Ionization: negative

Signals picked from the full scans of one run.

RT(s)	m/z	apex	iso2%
361	991.207	8.7e1	-
361	481.128	6.7e1	-
361	477.099	3.4e3	-
361	575.035	5.6e2	19
361	954.231	2.3e2	-
361	529.030	1.0e2	-
361	547.046	1.0e2	-
361	546.084	8.2e1	-
361	475.453	7.0e1	-
361	1022.154	6.9e1	-
363	578.045	7.4e1	-
364	492.107	1.8e3	21
364	495.116	7.8e1	-
372	591.177	2.6e2	13
377	519.320	8.3e1	-
390	623.202	1.1e2	-
409	444.139	7.4e1	-
409	444.147	7.3e1	-
538	530.091	2.7e2	-
539	531.097	8.8e1	-
605	675.367	1.1e2	-
605	721.376	7.6e1	-
784	485.295	8.5e1	-
800	485.291	9.7e1	-
864	837.491	8.7e1	-
872	837.485	8.0e1	-
875	837.495	8.8e1	-
904	144.927	7.5e1	-
910	837.490	1.1e2	-
913	396.266	7.1e1	-
914	395.265	2.5e2	-
914	200.862	8.5e1	-
916	144.927	7.6e1	-
916	117.931	1.1e2	-
920	837.494	1.1e2	-
921	795.533	7.1e1	-
927	116.927	4.5e2	-
928	216.859	6.7e1	-
934	479.379	1.5e2	-
935	795.534	9.5e1	-
939	381.285	1.2e2	-
940	627.449	1.5e2	-
942	199.856	1.2e2	-
942	821.550	9.1e1	-
942	837.491	7.5e1	-
945	821.546	8.8e1	-
950	355.164	8.5e1	-
951	1031.547	7.4e1	-
951	961.606	7.4e1	-
952	409.282	1.4e2	-
953	960.608	2.0e2	-
954	913.594	9.7e1	-
955	1031.536	7.4e1	-
956	959.604	4.0e2	-
958	467.331	7.6e1	-
958	453.345	1.3e2	-
958	101.935	7.0e1	-
959	451.335	7.8e1	-
961	1134.874	7.3e1	-
964	409.281	1.4e2	-
968	965.807	1.0e2	-
971	979.790	7.2e1	-
971	100.934	3.1e2	-
972	1134.867	9.9e1	-
972	451.340	9.7e1	-
973	482.347	8.3e1	-
973	481.337	2.1e2	-
974	117.929	8.5e1	-
976	655.514	1.7e2	-
976	200.862	1.6e2	-
978	451.344	8.7e1	-
978	714.560	7.1e1	-
980	627.446	9.5e1	-
980	627.455	8.9e1	-
982	1105.872	8.3e1	-
983	684.517	7.3e2	-
983	451.344	1.0e2	-
984	465.344	9.2e1	-
984	705.492	6.7e1	-
984	683.512	1.4e3	-
986	685.514	2.1e2	-
987	423.330	2.5e2	-
987	495.321	1.7e2	-
987	966.809	1.2e2	-
988	1121.849	7.5e1	-
989	465.349	8.6e1	-
992	575.445	9.1e1	-
994	613.467	1.5e2	-
994	572.431	3.2e3	-
994	1121.874	8.3e1	-
995	452.330	9.8e2	-
995	614.470	7.4e1	-
996	451.320	2.5e3	-
998	467.357	2.6e2	-
999	711.506	1.3e2	-
1000	967.796	7.7e1	-
1000	669.517	7.4e1	-
1001	685.521	8.4e1	-
1002	1136.859	9.5e1	-
1002	845.619	8.1e1	-
1005	889.709	6.9e1	-
1006	423.334	6.7e1	-
1007	889.695	7.0e1	-
1010	1048.794	9.9e1	-
1010	903.687	1.8e2	-
1011	685.519	6.8e1	-
1011	805.631	8.5e1	-
1011	655.508	7.0e1	-
1012	901.683	6.0e2	-
1012	887.698	2.7e2	30
1012	1091.854	1.3e2	-
1012	1049.794	1.0e2	-
1012	873.681	7.6e1	-
1012	1034.791	7.2e1	-
1012	1136.874	1.3e2	-
1012	1149.864	8.7e1	-
1012	904.691	7.2e1	-
1013	981.794	1.2e2	-
1013	574.448	6.9e1	-
1014	481.354	8.8e1	-
1015	952.792	1.2e2	-
1015	437.345	1.2e3	8
1015	697.519	2.2e2	-
1015	903.697	1.5e2	-
1016	1050.806	6.9e1	-
1017	1092.849	9.9e1	-
1019	577.455	6.8e1	-
1020	791.507	2.7e2	20
1020	679.412	6.9e1	-
1020	719.440	6.6e1	-
1021	903.691	1.3e2	-
1022	979.788	4.4e2	-
1022	573.444	2.2e2	-
1022	697.507	1.9e2	-
1022	981.788	1.5e2	-
1022	952.796	1.4e2	-
1022	112.988	1.2e2	-
1022	479.331	8.6e1	-
1022	685.518	7.7e1	-
1023	1105.865	3.9e2	-
1023	1147.873	1.7e2	-
1023	1091.858	1.6e2	-
1023	1047.794	1.5e2	-
1023	967.810	1.5e2	-
1023	815.609	1.2e2	-
1023	1149.870	1.2e2	52
1023	985.801	9.8e1	-
1023	873.684	9.4e1	-
1023	725.526	6.9e1	-
1023	1133.866	8.1e2	47
1023	585.369	2.0e2	-
1023	1034.780	1.0e2	-
1023	916.696	9.1e1	-
1023	954.682	8.1e1	-
1023	1195.884	7.9e1	-
1023	586.363	7.4e1	-
1023	1161.879	6.9e1	-
1024	465.329	3.6e3	-
1024	466.343	1.7e3	-
1024	1093.849	8.3e1	-
1024	565.270	8.0e1	-
1024	1050.808	7.1e1	-
1025	1148.874	1.5e2	-
1025	452.416	8.3e1	-
1025	479.321	1.2e3	-
1025	117.928	7.4e1	-
1025	986.814	7.0e1	-
1027	1090.835	8.2e1	-
1027	952.787	1.2e2	-
1028	699.510	2.9e2	-
1028	859.601	1.0e2	-
1029	585.387	1.0e2	-
1029	1090.854	8.0e1	-
1029	1093.866	7.1e1	-
1029	698.525	1.9e2	-
1029	573.439	1.4e2	-
1030	115.919	5.0e2	-
1030	571.388	1.4e2	-
1030	1108.873	6.8e1	-
1030	1196.887	6.8e1	-
1031	1106.870	3.1e2	-
1031	481.338	1.7e2	-
1031	1136.859	1.3e2	-
1031	1103.840	7.0e1	-
1032	1148.885	1.3e2	-
1032	451.355	1.5e3	7
1032	985.810	8.7e1	-
1036	479.343	4.2e2	-
1037	1197.910	7.4e1	-
1037	1196.884	7.4e1	-
1039	669.529	1.8e3	14
1039	1108.863	7.2e1	-
1040	887.684	7.8e1	-
1040	769.456	7.7e1	-
1041	527.453	1.8e2	-
1042	805.624	8.8e1	-
1043	805.635	9.7e1	-
1044	1048.797	1.3e2	-
1044	573.436	1.1e2	-
1044	1093.864	8.7e1	-
1044	829.633	7.3e1	-
1044	1089.840	1.0e2	-
1045	1033.782	1.3e2	52
1045	902.688	9.4e1	-
1045	1103.842	7.7e1	-
1045	1122.872	1.6e2	-
1045	1148.875	1.4e2	-
1045	684.514	1.2e2	-
1045	916.698	7.8e1	-
1046	1047.792	1.6e2	-
1046	797.539	9.3e1	-
1047	697.520	4.4e2	-
1047	915.696	1.0e2	-
1047	1093.847	8.5e1	-
1047	763.592	6.7e1	-
1047	805.626	9.8e1	-
1047	1123.870	7.9e1	-
1047	1195.870	7.2e1	-
1048	641.498	8.9e1	-
1049	845.613	7.9e1	-
1049	916.685	6.9e1	-
1049	467.340	6.6e1	-
1050	684.509	1.0e2	-
1050	134.898	8.6e1	-
1050	806.641	7.1e1	-
1051	1090.840	7.3e1	-
1052	916.697	9.5e1	-
1052	845.616	7.5e1	-
1052	1064.816	6.8e1	-
1053	466.359	1.7e2	-
1053	967.819	1.3e2	-
1053	1093.861	7.9e1	-
1053	1195.895	7.1e1	-
1054	1090.853	8.5e1	-
1054	915.683	1.5e2	-
1055	452.341	7.7e1	-
1055	573.446	1.1e2	-
1055	699.510	6.9e1	-
1056	203.874	1.3e2	-
1056	212.841	7.3e1	-
1056	114.939	2.5e2	-
1056	951.789	2.3e2	-
1056	205.874	1.4e2	-
1057	214.838	7.5e1	-
1057	769.438	7.3e1	-
1057	123.906	6.7e1	-
1058	981.796	1.7e2	-
1058	902.690	9.3e1	-
1058	953.786	8.3e1	-
1058	691.491	8.0e1	-
1058	669.500	1.3e3	14
1058	965.806	6.4e2	-
1058	1048.803	9.1e1	-
1058	1090.834	8.5e1	-
1059	684.515	1.3e2	-
1060	685.525	3.5e2	19
1060	1141.848	7.0e1	-
1060	713.514	6.9e1	-
1060	1092.856	2.1e2	-
1060	466.352	1.1e2	-
1060	1117.851	7.6e1	-
1060	1104.849	7.0e1	-
1061	1090.852	7.6e1	-
1061	997.815	7.0e1	-
1061	1119.864	1.1e3	-
1061	980.793	3.1e2	-
1061	967.813	1.8e2	-
1061	952.794	1.6e2	-
1061	999.803	7.9e1	-
1061	1161.873	7.7e1	-
1062	885.685	2.8e2	77
1062	1122.875	1.6e2	-
1062	1149.877	9.5e1	50
1062	529.432	5.5e2	11
1062	916.674	2.0e2	-
1062	1065.783	7.2e1	-
1062	787.564	6.7e1	-
1063	1050.800	1.1e2	-
1063	647.420	6.8e1	-
1064	1107.860	1.6e2	-
1064	1033.780	1.1e2	-
1064	918.681	7.7e1	-
1064	1118.859	6.8e1	-
1064	915.671	2.8e2	-
1064	1148.877	1.2e2	-
1064	902.688	8.8e1	-
1065	697.489	2.7e3	15
1065	797.418	2.2e2	-
1065	719.477	1.8e2	-
1065	888.671	1.2e2	-
1065	859.597	7.3e1	-
1065	986.822	1.0e2	-
1065	1090.847	7.7e1	-
1066	1120.868	9.1e2	-
1066	1091.853	2.5e2	-
1066	1049.801	1.7e2	-
1066	1063.793	1.2e2	-
1066	985.798	1.2e2	-
1066	1051.795	8.6e1	-
1067	613.435	3.0e2	-
1067	1093.859	9.2e1	-
1067	929.686	7.5e1	-
1067	1131.856	6.8e1	-
1067	451.337	1.9e2	-
1067	573.438	1.2e2	-
1067	655.513	7.3e1	-
1068	871.670	1.2e2	-
1068	1149.865	8.9e1	-
1069	738.587	2.3e2	-
1069	190.931	7.8e2	-
1069	198.927	6.9e2	-
1069	615.706	2.4e2	-
1069	800.577	1.8e2	-
1069	761.608	1.8e2	-
1069	188.900	1.8e2	-
1069	461.792	1.8e2	-
1069	847.545	1.7e2	-
1069	568.714	1.5e2	-
1069	417.807	1.1e2	-
1069	575.716	1.0e2	-
1069	740.592	9.7e1	-
1069	101.948	9.5e1	-
1070	146.940	4.1e2	-
1070	728.635	1.9e2	-
1070	574.720	1.8e2	-
1070	533.727	1.7e2	-
1070	763.599	1.4e2	-
1070	504.734	1.3e2	-
1070	622.658	1.1e2	-
1070	391.792	1.1e2	-
1070	422.801	1.1e2	-
1070	642.654	9.8e1	-
1070	677.639	8.0e1	-
1070	420.795	2.1e2	-
1070	180.905	1.9e2	-
1070	421.798	1.9e2	-
1070	566.720	1.6e2	-
1070	802.572	1.4e2	-
1070	463.796	9.4e1	-
1070	230.872	9.3e1	-
1070	162.938	8.5e1	-
1070	492.730	7.3e1	-
1071	102.951	3.1e2	-
1071	611.714	2.8e2	-
1071	218.873	1.8e2	-
1071	570.716	1.8e2	-
1071	683.644	1.5e2	-
1071	347.801	1.1e2	-
1071	136.913	1.0e2	-
1071	217.867	1.6e2	-
1071	173.875	1.5e2	-
1071	638.660	7.4e1	-
1072	263.870	1.8e2	-
1072	174.880	8.6e1	-
1072	253.844	7.6e1	-
1073	197.809	6.5e2	-
1073	287.805	8.0e1	-
1073	207.839	6.7e1	-
1073	162.841	5.5e2	-
1073	164.842	2.4e2	-
1073	125.877	2.1e2	-
1073	126.885	1.3e2	-
1073	128.882	8.9e1	-
1074	160.846	3.8e2	-
1074	141.873	1.7e2	-
1074	143.869	9.6e1	-
1074	122.897	7.3e1	-
1075	116.931	1.0e2	-
1075	297.833	7.2e1	-
1076	654.651	7.9e1	-
1077	541.721	9.9e1	-
1077	420.792	9.2e1	-
1077	658.651	8.8e1	-
1077	525.720	7.7e1	-
1078	102.951	2.1e2	-
1078	146.942	1.8e2	-
1078	217.867	1.3e2	-
1078	336.859	8.5e1	-
1078	334.800	8.5e1	-
1078	174.883	8.4e1	-
1078	307.862	1.7e2	-
1078	570.717	1.5e2	-
1078	352.858	1.2e2	-
1078	453.785	1.1e2	-
1078	218.875	9.5e1	-
1078	716.647	8.8e1	-
1078	424.787	7.8e1	-
1078	671.652	7.4e1	-
1079	615.713	8.9e1	-
1080	336.863	8.2e1	-
1080	453.790	1.1e2	-
1080	671.645	8.1e1	-
1081	190.932	2.4e2	-
1081	364.803	7.0e1	-
1082	263.871	1.8e2	-
1082	334.793	7.3e1	-
1083	262.867	1.1e2	-
1083	541.717	8.3e1	-
1083	525.725	6.9e1	-
1095	263.875	7.4e1	-
